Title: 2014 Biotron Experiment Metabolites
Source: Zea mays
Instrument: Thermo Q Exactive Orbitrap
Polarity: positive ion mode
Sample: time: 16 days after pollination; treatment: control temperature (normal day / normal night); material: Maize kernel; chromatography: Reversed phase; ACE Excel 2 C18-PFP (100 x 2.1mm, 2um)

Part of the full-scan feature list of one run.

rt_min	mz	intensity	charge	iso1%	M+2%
0.86	201.0522	9.3e5	2	12	-
0.86	90.5265	9.2e5	-	-	-
0.86	79.0185	7.4e5	-	-	-
0.86	291.1294	6.5e5	-	-	-
0.86	235.0919	6.2e5	-	-	-
0.86	130.5260	5.9e5	-	-	-
0.86	178.0711	5.0e5	-	-	-
0.86	159.9689	4.7e5	-	-	-
0.86	151.0391	3.8e5	-	-	-
0.86	102.9710	3.8e5	-	-	-
0.86	282.0782	3.6e5	-	-	-
0.86	159.0512	2.9e5	-	-	-
0.86	439.1422	2.8e5	-	-	-
0.86	118.9429	2.7e5	-	-	-
0.86	202.0597	2.7e5	-	-	-
0.86	240.0709	2.6e5	-	-	-
0.86	564.2131	2.5e5	-	-	-
0.86	136.9533	2.5e5	-	-	-
0.86	116.9667	2.2e5	-	-	-
0.86	158.9615	1.5e5	-	-	-
0.86	101.0353	1.4e5	-	-	-
0.86	184.9858	1.2e5	-	-	-
0.86	140.0689	1.1e5	-	-	-
0.87	281.0703	1.2e6	-	-	-
0.87	404.0243	6.6e5	-	-	-
0.87	143.1069	2.6e5	-	-	-
0.87	455.1154	2.2e5	-	-	-
0.87	677.2123	2.1e5	-	-	-
0.87	177.0867	2.1e5	-	-	-
0.87	147.0568	1.9e5	-	-	-
0.87	188.0914	1.5e5	-	-	-
0.87	128.0458	1.5e5	-	-	-
0.87	98.0607	1.5e5	-	-	-
0.88	475.1766	1.1e6	-	-	-
0.88	383.0748	9.7e5	-	-	-
0.88	298.0960	9.0e5	1	14	-
0.88	168.9893	8.9e5	-	-	-
0.88	489.1920	8.4e5	-	-	-
0.88	200.0756	7.6e5	-	-	-
0.88	310.1127	5.6e5	-	-	-
0.88	115.0867	5.5e5	-	-	-
0.88	255.1068	3.8e5	-	-	-
0.88	91.0394	3.7e5	-	-	-
0.88	638.2110	3.6e5	-	-	-
0.88	126.0553	3.5e5	-	-	-
0.88	101.0237	3.2e5	-	-	-
0.88	419.1583	2.0e5	-	-	-
0.88	248.1232	1.8e5	-	-	-
0.88	296.0966	1.5e5	-	-	-
0.88	192.0862	1.4e5	-	-	-
0.88	314.1071	1.4e5	-	-	-
0.89	347.0937	1.4e6	-	-	-
0.89	243.0261	1.2e6	-	-	-
0.89	182.0479	1.2e6	-	-	-
0.89	652.2280	1.2e6	1	22	-
0.89	414.1591	1.1e6	-	-	-
0.89	543.1299	1.1e6	1	22	14
0.89	253.0700	1.1e6	-	-	-
0.89	363.0674	9.0e5	-	-	-
0.89	509.1459	8.6e5	-	-	-
0.89	472.1650	7.7e5	-	-	-
0.89	173.0205	7.6e5	-	-	-
0.89	117.0678	7.5e5	-	-	-
0.89	223.0597	7.0e5	-	-	-
0.89	112.0505	6.7e5	-	-	-
0.89	105.1133	6.4e5	-	-	-
0.89	689.2100	6.1e5	1	44	-
0.89	81.0341	5.9e5	-	-	-
0.89	282.1177	5.1e5	-	-	-
0.89	241.0701	4.9e5	-	-	-
0.89	384.1489	4.8e5	-	-	-
0.89	423.0889	4.6e5	-	-	-
0.89	207.0051	4.6e5	-	-	-
0.89	193.0704	3.8e5	-	-	-
0.89	211.0596	3.8e5	-	-	-
0.89	344.1545	3.8e5	-	-	-
0.89	251.0750	3.4e5	-	-	-
0.89	266.1226	3.3e5	-	-	-
0.89	191.1021	3.2e5	-	-	-
0.89	275.1341	3.1e5	-	-	-
0.89	73.0290	3.1e5	-	-	-
0.89	143.0815	3.0e5	-	-	-
0.89	238.0918	2.9e5	-	-	-
0.89	295.1016	2.9e5	-	-	-
0.89	150.9790	2.8e5	-	-	-
0.89	370.1699	2.7e5	-	-	-
0.89	136.0617	2.7e5	-	-	-
0.89	123.5943	2.7e5	-	-	-
0.89	174.0757	2.6e5	-	-	-
0.89	180.0321	2.5e5	-	-	-
0.89	705.1833	2.5e5	-	-	-
0.89	245.0601	2.4e5	-	-	-
0.89	306.1176	2.4e5	-	-	-
0.89	245.1125	2.1e5	-	-	-
0.89	634.2169	1.8e5	-	-	-
0.89	93.0551	1.7e5	-	-	-
0.89	286.1127	1.6e5	-	-	-
0.89	194.0480	1.5e5	-	-	-
0.89	235.0595	1.5e5	-	-	-
0.89	488.1957	1.3e5	-	-	-
